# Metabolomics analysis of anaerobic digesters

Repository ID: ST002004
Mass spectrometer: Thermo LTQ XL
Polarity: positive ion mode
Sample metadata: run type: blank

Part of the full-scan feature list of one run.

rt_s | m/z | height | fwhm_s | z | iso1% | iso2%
476 | 164.124 | 6.3e3 | 9 | - | - | -
476 | 98.918 | 5.5e3 | 8 | - | - | -
477 | 384.026 | 6.3e3 | 4 | - | - | -
478 | 64.015 | 3.3e5 | 13 | - | - | -
478 | 288.116 | 1.1e4 | 47 | - | - | -
478 | 193.142 | 5.8e3 | 26 | - | - | -
479 | 140.001 | 7.7e4 | 30 | - | - | -
479 | 164.103 | 2.1e4 | 18 | - | - | -
479 | 326.066 | 1.4e4 | 29 | - | - | -
479 | 289.113 | 1.2e4 | 12 | - | - | -
479 | 411.321 | 1.1e4 | 7 | - | - | -
479 | 167.110 | 8.1e3 | 23 | - | - | -
479 | 378.321 | 7.8e3 | 11 | - | - | -
480 | 146.093 | 1.5e4 | 14 | - | - | -
481 | 268.102 | 1.6e4 | 22 | - | - | -
481 | 164.079 | 1.3e4 | 36 | - | - | -
481 | 218.033 | 6.9e3 | 8 | - | - | -
481 | 242.087 | 6.2e3 | 7 | - | - | -
481 | 286.254 | 5.0e3 | 10 | - | - | -
482 | 81.987 | 1.9e4 | 15 | - | - | -
482 | 164.140 | 1.1e4 | 17 | - | - | -
482 | 286.099 | 7.4e3 | 7 | - | - | -
482 | 60.043 | 6.3e3 | 25 | - | - | -
483 | 158.996 | 1.0e4 | 5 | - | - | -
483 | 372.347 | 9.7e3 | 5 | - | - | -
483 | 609.175 | 6.3e3 | 15 | - | - | -
483 | 112.895 | 1.8e4 | 44 | - | - | -
483 | 266.157 | 1.8e4 | 12 | - | - | -
483 | 96.921 | 1.2e4 | 18 | - | - | -
483 | 166.116 | 6.8e3 | 18 | - | - | -
483 | 146.980 | 5.3e3 | 20 | - | - | -
484 | 178.122 | 2.2e4 | 13 | - | - | -
484 | 567.328 | 8.0e3 | 10 | - | - | -
484 | 232.144 | 6.8e3 | 17 | - | - | -
484 | 230.140 | 6.0e3 | 5 | - | - | -
484 | 263.178 | 5.0e3 | 8 | - | - | -
485 | 482.404 | 6.3e3 | 27 | - | - | -
485 | 182.031 | 6.0e3 | 9 | - | - | -
487 | 95.060 | 1.3e4 | 25 | - | - | -
488 | 101.069 | 2.3e4 | 13 | - | - | -
488 | 326.067 | 1.2e4 | 43 | - | - | -
488 | 171.068 | 6.9e3 | 10 | - | - | -
488 | 124.088 | 6.3e3 | 10 | - | - | -
488 | 269.099 | 6.0e3 | 9 | - | - | -
489 | 64.015 | 3.5e5 | 5 | - | - | -
489 | 192.141 | 3.8e4 | 42 | - | - | -
489 | 111.092 | 9.2e3 | 4 | - | - | -
489 | 101.085 | 7.1e3 | 16 | - | - | -
489 | 56.049 | 6.4e3 | 7 | - | - | -
489 | 67.029 | 6.3e3 | 7 | - | - | -
489 | 158.153 | 5.6e3 | 5 | - | - | -
489 | 172.152 | 5.3e3 | 12 | - | - | -
489 | 194.616 | 5.1e3 | 31 | - | - | -
490 | 165.109 | 1.6e5 | 13 | - | - | -
490 | 105.042 | 9.9e3 | 35 | - | - | -
490 | 267.171 | 9.6e3 | 18 | - | - | -
490 | 100.112 | 9.1e3 | 26 | - | - | -
490 | 150.094 | 8.8e3 | 25 | - | - | -
491 | 455.347 | 1.4e4 | 54 | - | - | -
491 | 463.305 | 1.1e4 | 7 | - | - | -
491 | 164.120 | 9.7e3 | 11 | - | - | -
491 | 164.140 | 8.8e3 | 19 | - | - | -
491 | 59.053 | 4.8e3 | 15 | - | - | -
492 | 109.076 | 2.9e4 | 15 | - | - | -
492 | 131.162 | 8.6e3 | 21 | - | - | -
492 | 164.096 | 7.3e3 | 7 | - | - | -
493 | 242.087 | 6.4e3 | 10 | - | - | -
493 | 87.091 | 5.3e3 | 9 | - | - | -
494 | 140.001 | 1.1e5 | 16 | - | - | -
494 | 438.379 | 7.2e3 | 14 | - | - | -
496 | 82.970 | 5.2e3 | 11 | - | - | -
497 | 158.996 | 2.5e4 | 19 | - | - | -
497 | 123.096 | 9.7e3 | 20 | - | - | -
497 | 139.991 | 5.8e3 | 10 | - | - | -
498 | 101.072 | 2.0e4 | 14 | - | - | -
498 | 178.125 | 1.3e4 | 5 | - | - | -
498 | 60.057 | 1.1e4 | 14 | - | - | -
498 | 65.019 | 9.1e3 | 17 | - | - | -
498 | 60.045 | 6.8e3 | 5 | - | - | -
498 | 146.980 | 6.2e3 | 18 | - | - | -
498 | 286.254 | 5.1e3 | 10 | - | - | -
499 | 111.091 | 1.0e4 | 20 | - | - | -
500 | 325.072 | 2.0e4 | 21 | - | - | -
500 | 73.076 | 9.4e3 | 12 | - | - | -
500 | 286.098 | 6.2e3 | 14 | - | - | -
501 | 158.153 | 6.6e3 | 9 | - | - | -
502 | 181.028 | 1.5e5 | 49 | - | - | -
502 | 81.987 | 2.5e4 | 14 | - | - | -
502 | 358.367 | 6.7e3 | 9 | - | - | -
502 | 165.109 | 1.5e5 | 15 | - | - | -
502 | 67.029 | 5.0e3 | 8 | - | - | -
503 | 81.044 | 1.1e4 | 46 | - | - | -
503 | 105.042 | 9.9e3 | 8 | - | - | -
503 | 194.613 | 7.7e3 | 25 | - | - | -
503 | 449.216 | 5.4e3 | 5 | - | - | -
504 | 262.981 | 6.9e3 | 8 | - | - | -
504 | 96.922 | 6.9e3 | 8 | - | - | -
504 | 139.990 | 5.6e3 | 10 | - | - | -
505 | 254.157 | 1.0e4 | 21 | - | - | -
505 | 182.031 | 7.5e3 | 20 | - | - | -
505 | 204.015 | 5.3e3 | 6 | - | - | -
506 | 123.089 | 2.7e4 | 14 | - | - | -
506 | 286.106 | 2.4e4 | 5 | - | - | -
506 | 288.117 | 2.0e4 | 23 | - | - | -
506 | 105.042 | 1.3e4 | 5 | - | - | -
506 | 117.113 | 1.2e4 | 5 | - | - | -
506 | 97.076 | 1.0e4 | 17 | - | - | -
506 | 83.060 | 1.0e4 | 37 | - | - | -
506 | 79.990 | 8.3e3 | 7 | - | - | -
506 | 107.056 | 6.4e3 | 12 | - | - | -
506 | 247.209 | 6.2e3 | 14 | - | - | -
506 | 240.999 | 6.1e3 | 5 | - | - | -
506 | 82.052 | 5.6e3 | 6 | - | - | -
507 | 98.975 | 8.1e3 | 9 | - | - | -
508 | 218.033 | 1.8e4 | 13 | - | - | -
508 | 267.171 | 9.8e3 | 14 | - | - | -
508 | 164.120 | 9.5e3 | 14 | - | - | -
508 | 123.052 | 6.9e3 | 32 | - | - | -
508 | 420.279 | 6.3e3 | 14 | - | - | -
509 | 167.964 | 5.7e3 | 11 | - | - | -
510 | 140.001 | 1.4e5 | 18 | - | - | -
510 | 107.055 | 1.0e4 | 36 | - | - | -
510 | 212.086 | 7.4e3 | 18 | - | - | -
511 | 114.091 | 1.6e4 | 31 | - | - | -
511 | 435.250 | 1.4e4 | 19 | - | - | -
511 | 286.097 | 6.8e3 | 6 | - | - | -
512 | 123.089 | 1.5e4 | 4 | - | - | -
512 | 289.113 | 1.2e4 | 7 | - | - | -
512 | 286.254 | 7.3e3 | 16 | - | - | -
512 | 172.152 | 5.5e3 | 11 | - | - | -
512 | 326.066 | 1.5e4 | 17 | - | - | -
512 | 286.128 | 8.0e3 | 11 | - | - | -
512 | 208.990 | 7.7e3 | 26 | - | - | -
512 | 166.116 | 6.3e3 | 7 | - | - | -
512 | 193.143 | 5.4e3 | 17 | - | - | -
512 | 285.973 | 5.3e3 | 14 | - | - | -
514 | 268.103 | 2.1e4 | 35 | - | - | -
514 | 165.106 | 8.4e3 | 9 | - | - | -
514 | 378.321 | 7.0e3 | 14 | - | - | -
514 | 124.088 | 6.7e3 | 29 | - | - | -
515 | 164.107 | 3.3e4 | 14 | - | - | -
515 | 164.118 | 1.1e4 | 23 | - | - | -
515 | 256.964 | 8.7e3 | 19 | - | - | -
515 | 158.984 | 5.8e3 | 19 | - | - | -
515 | 269.098 | 4.9e3 | 5 | - | - | -
516 | 123.093 | 2.9e4 | 15 | - | - | -
516 | 286.107 | 2.5e4 | 14 | - | - | -
516 | 507.328 | 8.6e3 | 40 | - | - | -
516 | 182.031 | 8.1e3 | 6 | - | - | -
516 | 155.154 | 7.7e3 | 14 | - | - | -
516 | 158.153 | 5.6e3 | 9 | - | - | -
516 | 305.157 | 5.6e3 | 16 | - | - | -
517 | 151.096 | 7.4e3 | 16 | - | - | -
518 | 166.114 | 1.0e4 | 21 | - | - | -
519 | 60.044 | 3.3e5 | 6 | - | - | -
519 | 104.992 | 2.6e4 | 20 | - | - | -
519 | 59.073 | 1.5e4 | 30 | - | - | -
519 | 269.100 | 8.2e3 | 8 | - | - | -
519 | 286.125 | 8.0e3 | 7 | - | - | -
520 | 59.047 | 1.2e4 | 18 | - | - | -
520 | 123.095 | 1.1e4 | 19 | - | - | -
521 | 81.988 | 2.5e4 | 14 | - | - | -
522 | 268.096 | 2.8e4 | 5 | - | - | -
522 | 155.086 | 1.4e4 | 13 | - | - | -
522 | 183.047 | 1.1e4 | 14 | - | - | -
522 | 286.123 | 1.7e4 | 19 | - | - | -
522 | 256.964 | 8.9e3 | 6 | - | - | -
523 | 164.114 | 2.4e4 | 7 | - | - | -
523 | 163.968 | 1.8e4 | 57 | - | - | -
523 | 96.921 | 1.3e4 | 47 | - | - | -
523 | 98.975 | 1.1e4 | 12 | - | - | -
523 | 60.057 | 9.7e3 | 7 | - | - | -
524 | 254.157 | 6.8e3 | 16 | - | - | -
525 | 73.076 | 8.6e3 | 29 | - | - | -
525 | 399.999 | 6.2e3 | 14 | - | - | -
526 | 164.106 | 2.5e4 | 14 | - | - | -
526 | 243.287 | 8.9e3 | 8 | - | - | -
527 | 286.099 | 9.4e3 | 24 | - | - | -
527 | 151.096 | 7.7e3 | 7 | - | - | -
527 | 609.175 | 6.6e3 | 19 | - | - | -
527 | 104.106 | 5.8e3 | 12 | - | - | -
528 | 60.044 | 3.3e5 | 5 | - | - | -
528 | 325.073 | 2.5e4 | 19 | - | - | -
528 | 266.156 | 1.6e4 | 63 | - | - | -
528 | 260.044 | 7.7e3 | 8 | - | - | -
528 | 56.049 | 7.1e3 | 31 | - | - | -
529 | 384.081 | 1.3e4 | 51 | - | - | -
530 | 286.108 | 2.3e4 | 10 | - | - | -
530 | 98.975 | 1.0e4 | 8 | - | - | -
531 | 286.120 | 2.9e4 | 21 | - | - | -
531 | 164.106 | 2.6e4 | 8 | - | - | -
531 | 165.965 | 1.2e4 | 38 | - | - | -
531 | 193.142 | 5.5e3 | 18 | - | - | -
531 | 204.994 | 1.5e4 | 42 | - | - | -
531 | 391.283 | 9.1e3 | 26 | - | - | -
531 | 144.981 | 7.2e3 | 12 | - | - | -
532 | 165.109 | 9.3e4 | 15 | - | - | -
532 | 59.053 | 9.6e3 | 16 | - | - | -
532 | 131.162 | 8.1e3 | 13 | - | - | -
533 | 140.001 | 1.6e5 | 19 | 1 | 3 | -
